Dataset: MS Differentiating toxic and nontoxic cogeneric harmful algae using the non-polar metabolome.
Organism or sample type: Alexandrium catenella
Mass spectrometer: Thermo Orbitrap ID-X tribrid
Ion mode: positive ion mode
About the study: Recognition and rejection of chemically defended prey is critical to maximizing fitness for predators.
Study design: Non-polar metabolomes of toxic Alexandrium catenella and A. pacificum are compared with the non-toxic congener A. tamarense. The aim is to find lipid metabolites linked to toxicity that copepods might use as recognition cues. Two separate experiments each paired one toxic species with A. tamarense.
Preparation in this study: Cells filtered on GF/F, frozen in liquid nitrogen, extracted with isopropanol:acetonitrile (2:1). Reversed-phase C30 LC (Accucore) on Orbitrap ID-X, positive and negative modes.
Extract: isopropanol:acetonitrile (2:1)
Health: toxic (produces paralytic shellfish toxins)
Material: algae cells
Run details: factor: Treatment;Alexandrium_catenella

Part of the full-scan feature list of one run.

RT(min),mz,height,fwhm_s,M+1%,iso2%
0.85,251.185,8.2e5,3,13,-
0.85,344.207,5.8e5,3,-,-
0.85,340.139,5.1e5,4,-,-
0.85,256.129,4.8e5,3,-,-
0.85,372.165,3.7e5,3,-,-
0.86,432.224,1.6e6,4,26,-
0.86,387.166,1.5e6,4,19,-
0.86,417.223,9.7e5,3,20,-
0.86,356.243,5.5e5,4,26,-
0.86,896.412,4.2e5,4,53,-
0.87,474.271,5.2e5,4,31,-
0.87,488.287,4.1e5,4,28,-
0.87,309.227,3.8e5,3,-,-
0.88,1068.485,5.2e5,4,44,15
0.88,1112.512,4.8e5,4,58,25
0.90,171.149,1.1e6,3,8,-
0.91,345.272,4.6e5,3,19,-
0.92,257.128,5.1e5,3,17,-
0.92,396.238,4.8e5,5,21,-
0.92,1240.559,4.4e5,4,61,29
0.94,550.387,4.3e5,4,73,-
0.95,950.662,8.4e5,4,54,17
0.95,528.374,7.0e5,4,54,-
0.95,506.361,6.6e5,3,48,-
0.95,994.688,5.7e5,3,46,19
0.95,462.335,5.2e5,4,39,-
0.95,818.584,2.4e6,4,42,10
0.95,774.558,2.2e6,4,42,9
0.95,862.610,1.8e6,4,47,13
0.95,730.531,1.7e6,4,44,9
0.95,906.636,1.3e6,4,55,13
0.95,253.063,1.1e6,24,7,-
0.95,484.348,6.8e5,4,40,-
0.95,451.165,4.8e5,4,24,-
0.95,269.295,3.7e5,4,21,-
0.96,686.505,1.2e6,4,39,9
0.96,642.479,6.2e5,4,39,-
0.97,619.479,5.0e5,3,38,-
0.98,588.374,2.0e6,3,36,5
0.98,1569.075,7.1e5,3,90,52
0.98,1552.049,4.8e5,3,80,53
0.98,273.123,4.1e5,3,17,-
0.98,238.086,3.7e5,3,-,-
1.01,343.188,8.8e5,3,16,-
1.03,578.369,6.5e5,10,38,-
1.03,500.379,3.5e5,4,22,-
1.04,887.407,4.6e5,5,86,-
1.07,393.286,2.7e6,3,20,2
1.07,421.317,2.6e6,3,22,2
1.07,376.259,1.8e6,3,23,-
1.07,594.364,7.3e5,8,35,10
1.07,973.444,5.2e5,4,81,-
1.07,271.144,4.7e5,3,16,-
1.08,1069.716,5.7e5,4,50,22
1.08,1086.743,5.1e5,4,70,24
1.09,225.196,5.1e5,3,14,-
1.09,269.295,4.5e5,4,20,-
1.10,273.160,4.3e5,3,18,-
1.10,710.426,3.6e5,4,53,-
1.11,682.395,3.6e5,4,59,-
1.12,514.359,4.0e5,3,22,-
1.13,470.332,4.4e5,3,25,-
1.14,516.332,1.4e6,3,39,5
1.14,486.266,7.7e5,3,36,-
1.14,488.301,6.0e5,3,29,-
1.14,702.494,5.4e5,3,48,11
1.14,442.259,5.3e5,4,31,-
1.14,397.201,3.8e5,4,23,-
1.15,502.316,3.7e6,3,33,13
1.15,503.312,1.5e6,4,30,5
1.15,437.193,1.4e6,4,25,-
1.15,459.249,9.3e5,4,-,-
1.16,1059.480,3.9e5,5,101,-
1.17,244.264,4.8e5,3,22,-
1.18,271.144,4.8e5,3,20,-
1.18,662.463,4.4e5,4,48,-
1.18,542.390,3.8e5,4,56,-
1.19,387.193,9.9e5,4,21,-
1.19,474.298,6.0e5,3,23,-
1.19,488.314,4.5e5,3,26,-
1.20,432.251,2.1e6,3,23,-
1.20,802.589,5.7e5,5,48,11
1.20,846.615,5.4e5,6,47,-
1.20,758.563,4.6e5,6,47,13
1.20,360.181,4.5e5,3,18,-
1.20,714.536,3.7e5,4,41,-
1.21,890.641,5.0e5,5,47,18
1.23,695.325,1.4e6,3,31,8
1.23,217.159,6.0e5,3,15,-
1.23,718.401,4.9e5,3,38,11
1.23,958.552,4.7e5,8,56,-
1.24,508.327,2.9e6,3,32,4
1.24,372.274,7.6e5,3,18,-
1.24,1069.716,7.3e5,4,57,26
1.24,1086.743,4.9e5,4,71,27
1.25,724.442,5.8e5,6,40,14
1.25,244.264,5.3e5,3,-,-
1.27,437.193,7.8e5,8,-,-
1.27,271.144,7.5e5,3,18,-
1.30,358.259,4.0e5,3,24,-
